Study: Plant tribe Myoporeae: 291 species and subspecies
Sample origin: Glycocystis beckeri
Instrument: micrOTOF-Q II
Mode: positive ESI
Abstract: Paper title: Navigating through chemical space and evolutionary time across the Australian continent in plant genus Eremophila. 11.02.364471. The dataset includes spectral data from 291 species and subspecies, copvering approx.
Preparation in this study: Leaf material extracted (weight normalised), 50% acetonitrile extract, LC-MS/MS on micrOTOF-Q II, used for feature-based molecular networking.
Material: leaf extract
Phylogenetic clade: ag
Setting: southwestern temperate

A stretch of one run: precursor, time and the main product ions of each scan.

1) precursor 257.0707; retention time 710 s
91.0537 <2>
103.0543 <14>
107.0489 <3>
131.0495 <42>
132.0524 <3>
151.0389 <3>
153.0184 <100>
154.0217 <7>
173.0595 <2>

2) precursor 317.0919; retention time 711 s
103.0547 <8>
145.0298 <27>
149.0241 <12>
153.0185 <35>
154.0222 <8>
167.0337 <100>
168.0371 <11>
177.0538 <56>
178.0605 <8>
199.0756 <19>
227.0692 <44>
228.0695 <13>
255.0687 <21>
256.0732 <10>

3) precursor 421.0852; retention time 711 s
91.0542 <100>
92.0578 <4>
123.0439 <6>
127.0404 <3>
149.0224 <12>
153.0183 <39>
195.0295 <11>
231.0626 <15>
232.0704 <2>
259.0597 <75>
260.0621 <5>
287.0549 <36>
303.0467 <14>
305.0672 <22>

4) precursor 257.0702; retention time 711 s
79.0544 <2>
91.0546 <3>
103.0537 <16>
107.0491 <4>
131.0491 <46>
132.0531 <3>
151.0392 <2>
153.0182 <100>
154.0225 <6>

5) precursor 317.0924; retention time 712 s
117.0338 <6>
145.0292 <31>
149.0199 <4>
153.0197 <22>
154.0194 <5>
167.0342 <100>
168.0374 <11>
177.0553 <71>
178.0594 <10>
199.0742 <7>
227.0706 <9>
228.0753 <5>
255.0696 <7>
256.0641 <4>

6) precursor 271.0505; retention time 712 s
91.0527 <23>
105.0324 <36>
137.1051 <20>
153.0178 <100>
165.0188 <28>
215.0655 <77>

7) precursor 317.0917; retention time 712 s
117.0324 <7>
145.0300 <29>
149.0573 <4>
153.0200 <10>
154.0203 <4>
167.0335 <100>
168.0383 <7>
177.0553 <58>
178.0593 <8>
193.0490 <6>
199.0784 <4>
227.0689 <7>
255.0623 <5>
256.0706 <3>

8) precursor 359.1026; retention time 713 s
71.0490 <32>
107.0510 <5>
149.0231 <29>
150.0297 <5>
153.0178 <75>
215.0708 <33>
216.0740 <9>
243.0653 <100>
244.0727 <12>
271.0609 <47>
272.0734 <6>
289.0749 <12>
289.1212 <6>
290.0754 <5>

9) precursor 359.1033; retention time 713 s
71.0488 <22>
107.0489 <8>
149.0231 <39>
153.0175 <100>
154.0238 <8>
167.0352 <6>
195.0268 <7>
215.0698 <48>
216.0777 <4>
243.0646 <97>
244.0681 <20>
271.0602 <50>
272.0677 <14>
289.0699 <18>

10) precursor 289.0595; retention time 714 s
107.0499 <14>
108.0491 <6>
119.0522 <14>
123.0426 <5>
147.0443 <79>
148.0467 <21>
149.0210 <17>
153.0200 <48>
154.0171 <5>
161.0604 <17>
167.0364 <100>
168.0375 <25>
215.0700 <17>
287.0879 <33>

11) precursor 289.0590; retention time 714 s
107.0488 <9>
119.0511 <7>
123.0437 <6>
147.0452 <52>
148.0464 <18>
149.0211 <7>
153.0179 <36>
154.0182 <5>
161.0577 <18>
167.0346 <100>
168.0350 <15>
215.0700 <14>
269.0901 <4>
287.0855 <28>

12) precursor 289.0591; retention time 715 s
107.0487 <17>
119.0464 <9>
119.0635 <10>
133.0740 <6>
147.0432 <60>
148.0450 <16>
149.0220 <13>
153.0180 <37>
161.0605 <10>
161.1067 <5>
167.0356 <100>
168.0369 <23>
215.0680 <21>
287.0843 <32>

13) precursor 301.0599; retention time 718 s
161.0641 <42>
167.0311 <100>
179.0323 <57>
209.0469 <87>
226.0548 <46>
259.0648 <72>
286.0447 <50>

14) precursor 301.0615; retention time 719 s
91.0534 <45>
149.0275 <39>
163.0446 <24>
166.0350 <25>
167.0332 <56>
209.0452 <79>
245.0846 <33>
255.0461 <25>
259.0627 <100>
269.0459 <23>
273.0759 <29>
286.0448 <59>

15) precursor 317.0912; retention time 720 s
89.0384 <3>
117.0344 <5>
137.0585 <4>
145.0294 <11>
149.0577 <6>
151.0833 <3>
153.0144 <3>
163.0410 <4>
167.0344 <100>
168.0382 <10>
177.0559 <100>
178.0585 <8>
193.0479 <5>
201.0574 <3>

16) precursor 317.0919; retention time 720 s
117.0343 <5>
125.0250 <3>
137.0626 <5>
145.0302 <11>
149.0604 <5>
153.0537 <2>
167.0341 <100>
168.0368 <10>
177.0555 <87>
178.0580 <7>
193.0512 <6>
201.0585 <2>
219.0654 <2>

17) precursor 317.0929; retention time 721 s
89.0359 <3>
117.0361 <4>
137.0611 <8>
145.0296 <13>
146.0299 <3>
149.0576 <5>
165.0562 <3>
167.0345 <100>
168.0375 <11>
169.0352 <3>
177.0546 <100>
178.0567 <8>
185.0447 <2>
193.0506 <8>

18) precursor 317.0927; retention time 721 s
89.0384 <3>
117.0353 <4>
125.0231 <2>
137.0593 <3>
145.0273 <12>
149.0587 <5>
163.0381 <3>
165.0529 <2>
167.0345 <92>
168.0378 <8>
177.0545 <100>
178.0583 <9>
193.0519 <8>
201.0521 <3>

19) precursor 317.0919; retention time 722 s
89.0416 <2>
117.0340 <5>
125.0217 <3>
137.0596 <6>
145.0280 <12>
149.0597 <5>
163.0361 <3>
167.0340 <97>
168.0357 <10>
177.0545 <100>
178.0573 <8>
193.0498 <5>

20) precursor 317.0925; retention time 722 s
89.0375 <2>
117.0339 <5>
125.0231 <4>
137.0590 <5>
145.0287 <12>
149.0604 <5>
163.0401 <4>
167.0340 <100>
168.0379 <9>
177.0543 <86>
178.0590 <7>
193.0512 <7>
201.0513 <2>

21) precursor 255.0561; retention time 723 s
67.0207 <3>
79.0587 <3>
103.0538 <20>
109.0320 <2>
117.0676 <2>
123.0468 <3>
131.0497 <48>
150.0325 <3>
151.0390 <3>
153.0177 <100>
154.0242 <5>
199.0750 <7>
199.1162 <4>
213.0516 <3>

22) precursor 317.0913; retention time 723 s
89.0369 <4>
117.0355 <3>
125.0225 <3>
137.0594 <3>
145.0279 <10>
149.0583 <7>
153.0218 <3>
163.0389 <3>
167.0342 <100>
168.0373 <9>
177.0550 <96>
178.0576 <7>
193.0510 <6>
199.0750 <2>

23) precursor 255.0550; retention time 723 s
79.0488 <2>
91.0541 <5>
103.0533 <19>
105.0805 <2>
121.0314 <2>
131.0483 <45>
132.0531 <2>
149.0222 <4>
153.0176 <100>
154.0215 <4>
157.0653 <2>
173.0552 <3>
181.0631 <3>
199.0778 <7>

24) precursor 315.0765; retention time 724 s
145.0289 <10>
149.0228 <36>
153.0188 <64>
154.0235 <5>
167.0346 <85>
177.0551 <84>
193.0507 <7>
199.0760 <68>
200.0775 <15>
227.0696 <100>
228.0749 <15>
255.0641 <36>
256.0695 <6>
273.0744 <12>

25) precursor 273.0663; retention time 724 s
91.0540 <12>
149.0242 <41>
150.0223 <6>
153.0203 <43>
153.0740 <9>
154.0198 <5>
166.0991 <5>
181.0658 <5>
196.0348 <5>
199.0752 <100>
200.0807 <7>
227.0695 <21>
228.0745 <5>
271.0595 <65>

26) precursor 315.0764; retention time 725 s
91.0537 <4>
145.0280 <3>
149.0240 <32>
153.0180 <64>
154.0224 <5>
167.0344 <19>
177.0547 <17>
199.0751 <80>
200.0789 <10>
227.0698 <100>
228.0741 <14>
255.0646 <35>
256.0692 <6>
273.0747 <12>

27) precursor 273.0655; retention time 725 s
91.0539 <23>
103.0536 <7>
149.0229 <67>
150.0259 <9>
153.0184 <99>
153.0676 <9>
154.0173 <10>
199.0733 <100>
200.0785 <14>
209.0569 <5>
227.0685 <28>
255.0671 <12>
256.0637 <5>
271.0563 <41>

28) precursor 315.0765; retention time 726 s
91.0539 <5>
149.0231 <32>
150.0266 <3>
153.0183 <65>
154.0227 <4>
167.0342 <6>
177.0543 <6>
199.0750 <78>
200.0785 <11>
227.0703 <100>
228.0740 <13>
255.0650 <36>
256.0691 <5>
273.0744 <12>

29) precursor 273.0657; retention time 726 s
91.0543 <8>
103.0517 <5>
131.0847 <4>
149.0230 <37>
150.0278 <4>
153.0178 <56>
154.0211 <7>
181.0625 <3>
199.0751 <100>
200.0771 <18>
227.0707 <16>
228.0726 <4>
255.0648 <7>
271.0594 <6>

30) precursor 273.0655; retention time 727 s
91.0543 <11>
103.0536 <5>
121.0277 <5>
131.0855 <3>
149.0234 <46>
150.0248 <4>
153.0185 <57>
154.0209 <5>
199.0756 <100>
200.0773 <15>
209.0604 <4>
227.0707 <15>
255.0668 <7>
271.0573 <4>

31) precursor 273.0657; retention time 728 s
91.0542 <10>
103.0540 <7>
131.0836 <3>
149.0238 <41>
150.0285 <5>
153.0182 <57>
154.0214 <5>
181.0661 <4>
199.0749 <100>
200.0800 <9>
227.0712 <15>
228.0740 <3>
255.0650 <5>
271.0592 <3>

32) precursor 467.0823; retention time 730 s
151.0394 <100>
152.0438 <12>
317.0738 <3>

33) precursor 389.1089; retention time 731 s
71.0495 <11>
149.0224 <18>
153.0175 <100>
165.0562 <8>
195.0301 <19>
217.0499 <15>
245.0821 <27>
246.0974 <8>
273.0733 <100>
274.0764 <11>
301.0677 <43>
301.1309 <10>
302.0716 <9>
319.0824 <8>

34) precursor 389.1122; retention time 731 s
71.0498 <9>
149.0259 <15>
153.0180 <100>
154.0228 <9>
195.0275 <11>
245.0813 <31>
246.0815 <6>
259.0578 <7>
273.0749 <80>
274.0802 <17>
301.0711 <39>
302.0710 <11>
302.1174 <6>
319.0884 <10>

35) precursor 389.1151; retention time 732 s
71.0485 <10>
137.0607 <6>
149.0226 <24>
153.0181 <93>
154.0201 <10>
195.0275 <20>
217.0526 <9>
245.0813 <21>
246.0797 <6>
273.0759 <100>
274.0811 <15>
301.0703 <51>
302.0743 <8>
319.0718 <13>

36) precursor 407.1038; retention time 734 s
91.0549 <100>
95.0874 <6>
136.1254 <6>
149.0206 <18>
153.0181 <70>
167.0437 <11>
195.0311 <12>
215.0726 <9>
243.0694 <39>
271.0606 <19>
272.0649 <9>
273.0667 <7>
289.0670 <17>
290.0735 <8>

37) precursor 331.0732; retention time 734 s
149.0374 <18>
153.0182 <17>
157.0768 <14>
199.0784 <19>
227.0767 <45>
233.0647 <12>
255.0642 <34>
299.0666 <18>
316.0553 <100>

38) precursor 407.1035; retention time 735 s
91.0543 <100>
92.0576 <14>
107.0501 <7>
149.0250 <17>
153.0170 <78>
154.0163 <5>
195.0240 <10>
215.0718 <14>
217.1930 <5>
235.2111 <6>
243.0640 <36>
271.0603 <21>
272.0593 <6>
289.0703 <23>

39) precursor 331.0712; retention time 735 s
91.0583 <9>
121.0275 <11>
149.0267 <12>
153.0177 <12>
153.0493 <10>
167.0328 <16>
199.0752 <19>
227.0710 <30>
255.0655 <18>
273.0778 <14>
288.0579 <18>
299.0581 <15>
316.0595 <100>
317.0649 <18>

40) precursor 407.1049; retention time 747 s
97.1085 <7>
107.0490 <100>
108.0529 <13>
153.0142 <18>
199.0884 <6>
227.0730 <41>
228.0679 <5>
255.0551 <17>
255.1094 <6>
256.0494 <8>
273.0728 <25>
273.1159 <12>
275.0812 <10>

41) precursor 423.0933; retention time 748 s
91.0565 <10>
92.0595 <5>
95.0833 <5>
107.0468 <9>
121.0986 <5>
123.0454 <5>
151.0384 <100>
152.0442 <15>
153.0204 <8>
217.2153 <7>
252.2092 <5>
259.0580 <5>
273.0785 <19>
287.0655 <6>

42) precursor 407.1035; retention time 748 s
67.0529 <3>
107.0496 <100>
108.0518 <10>
113.0558 <3>
153.0204 <8>
199.0773 <4>
227.0713 <24>
228.0674 <6>
255.0645 <17>
273.0710 <19>
273.1567 <4>
274.0849 <9>

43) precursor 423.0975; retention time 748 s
91.0543 <12>
107.0459 <11>
121.0986 <5>
149.0211 <5>
151.0382 <100>
152.0379 <15>
153.0186 <7>
227.0743 <5>
228.0595 <5>
235.2094 <4>
259.0567 <8>
273.0738 <16>
287.0590 <7>
305.0725 <5>

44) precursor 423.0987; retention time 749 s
91.0521 <4>
107.0506 <7>
135.1166 <4>
151.0405 <100>
152.0408 <11>
153.0289 <10>
217.1942 <4>
234.1844 <4>
235.2142 <4>
259.0645 <8>
273.0773 <18>
274.0931 <5>
275.0968 <4>
305.0536 <5>

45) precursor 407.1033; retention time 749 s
79.0499 <5>
107.0480 <100>
108.0526 <14>
149.0247 <4>
153.0175 <18>
199.0755 <14>
227.0696 <30>
228.0982 <6>
255.0611 <15>
273.0787 <21>
274.0822 <4>

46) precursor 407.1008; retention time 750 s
91.0686 <5>
107.0483 <100>
108.0536 <7>
153.0188 <22>
177.1495 <6>
199.0718 <15>
227.0688 <38>
228.0975 <5>
255.0613 <29>
257.1788 <6>
262.1982 <5>
273.0788 <27>
274.0835 <8>

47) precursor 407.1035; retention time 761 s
91.0540 <100>
92.0589 <11>
107.0476 <4>
149.0229 <18>
150.0132 <4>
153.0174 <38>
154.0198 <4>
195.0286 <8>
215.0723 <18>
243.0630 <88>
244.0632 <14>
271.0572 <33>
272.0656 <8>
289.0656 <26>

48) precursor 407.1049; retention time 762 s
91.0542 <100>
92.0572 <5>
107.0477 <6>
149.0244 <19>
153.0181 <52>
154.0183 <4>
215.0714 <17>
216.0769 <4>
243.0648 <77>
244.0684 <21>
271.0591 <46>
272.0620 <9>
289.0707 <25>
290.0757 <4>

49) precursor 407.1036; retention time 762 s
91.0542 <100>
92.0573 <9>
107.0488 <5>
149.0240 <15>
153.0184 <42>
154.0211 <4>
195.0294 <7>
215.0706 <18>
243.0653 <80>
244.0688 <9>
271.0602 <34>
272.0639 <5>
289.0706 <21>
290.0732 <4>

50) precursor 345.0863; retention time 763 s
95.0862 <9>
315.0521 <18>
316.0482 <8>
329.0542 <5>
330.0725 <100>
331.0744 <20>
331.1730 <4>

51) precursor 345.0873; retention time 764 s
151.0369 <4>
259.0587 <4>
287.0477 <4>
315.0558 <17>
316.0459 <4>
317.0491 <4>
330.0736 <100>
331.0746 <27>
332.0834 <8>

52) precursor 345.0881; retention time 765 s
207.0355 <5>
259.0543 <6>
287.0551 <7>
315.0502 <24>
316.0758 <6>
330.0732 <100>
331.0741 <28>

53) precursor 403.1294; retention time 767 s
71.0852 <40>
99.0808 <66>
123.0439 <8>
149.0228 <20>
153.0175 <77>
195.0280 <18>
195.0660 <6>
231.0627 <19>
259.0594 <100>
260.0666 <13>
287.0530 <44>
288.0632 <8>
305.0623 <46>
306.0697 <7>

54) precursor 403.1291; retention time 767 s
71.0851 <54>
99.0795 <71>
100.0812 <6>
123.0442 <16>
149.0242 <22>
153.0185 <72>
195.0301 <15>
231.0661 <22>
259.0591 <100>
260.0631 <16>
287.0573 <42>
288.0556 <10>
305.0638 <41>
306.0662 <6>

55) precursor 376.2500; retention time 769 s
88.9960 <20>
209.1256 <53>
219.1196 <14>
292.2000 <46>
293.1882 <72>
293.2552 <19>
294.1795 <22>
302.1848 <100>
303.1855 <22>
358.2423 <25>

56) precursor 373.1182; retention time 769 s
57.0711 <13>
85.0653 <71>
107.0465 <15>
149.0235 <32>
153.0171 <93>
215.0700 <35>
243.0637 <100>
244.0677 <18>
271.0591 <99>
272.0587 <19>
289.0687 <30>
292.2083 <20>
293.1867 <11>
302.1895 <32>

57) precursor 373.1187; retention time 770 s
57.0696 <8>
85.0646 <41>
107.0494 <10>
149.0223 <28>
153.0180 <68>
154.0223 <8>
215.0702 <30>
243.0641 <100>
244.0679 <14>
271.0611 <60>
289.0691 <18>
292.2005 <8>
293.1817 <10>
302.1849 <15>

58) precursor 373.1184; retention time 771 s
57.0708 <8>
85.0646 <45>
107.0485 <13>
149.0226 <30>
153.0186 <66>
154.0213 <7>
215.0730 <34>
243.0644 <100>
244.0680 <19>
271.0597 <61>
272.0688 <6>
289.0705 <20>
292.2004 <8>
302.1853 <9>

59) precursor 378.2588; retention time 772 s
209.1292 <6>
292.2023 <12>
293.1876 <12>
294.1873 <4>
302.1858 <17>
303.1904 <8>
376.2597 <100>
378.2643 <6>

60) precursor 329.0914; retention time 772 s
91.0567 <7>
149.0210 <20>
153.0188 <100>
153.1079 <4>
154.0228 <9>
199.0733 <48>
200.0804 <10>
226.0293 <5>
227.0720 <74>
228.0780 <12>
255.0645 <41>
256.0699 <5>
273.0730 <24>
274.0839 <5>
